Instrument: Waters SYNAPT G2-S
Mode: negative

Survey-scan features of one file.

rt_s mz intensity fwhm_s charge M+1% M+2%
434 828.276 2.1e4 17 1 41 12
434 806.202 3.4e3 14 - - -
434 61.966 8.1e2 559 - - -
438 768.275 8.8e3 17 1 44 9
438 747.247 5.5e3 11 1 39 13
438 1063.262 1.5e3 46 1 65 25
438 1017.288 5.3e2 67 1 72 -
438 741.227 4.5e2 257 - - -
441 861.237 1.2e5 11 1 44 10
441 810.235 2.9e4 14 1 44 11
441 723.237 2.7e3 29 1 50 -
441 929.200 2.4e3 14 - - -
441 639.215 4.8e2 90 1 49 -
444 832.209 1.7e3 12 1 50 -
448 764.247 2.3e4 12 1 44 9
448 836.239 9.8e2 15 1 55 -
451 714.249 6.3e4 12 1 38 8
451 782.212 2.4e3 15 - - -
451 173.939 8.9e2 303 - - -
454 852.267 4.7e3 12 1 43 -
454 824.245 1.5e3 12 1 61 -
454 279.131 1.0e3 15 - - -
454 171.884 6.1e2 159 - - -
457 828.275 1.1e5 12 1 39 10
457 768.276 5.5e4 12 1 45 9
457 786.243 3.1e4 12 1 43 9
457 699.243 5.3e3 12 1 39 -
457 790.273 2.0e3 9 1 39 108
457 808.218 1.5e3 20 1 54 -
457 896.238 1.5e3 12 1 55 -
457 818.251 1.1e3 12 1 48 -
460 773.253 1.4e3 26 - - -
463 740.255 9.4e3 14 1 41 -
467 598.289 6.5e2 20 1 46 -
467 588.262 5.6e2 20 - - -
467 817.280 4.2e2 17 - - -
467 552.300 4.2e2 23 1 36 -
470 854.281 4.3e3 17 1 58 15
470 794.283 1.2e3 14 - - -
470 134.816 7.6e2 542 - - -
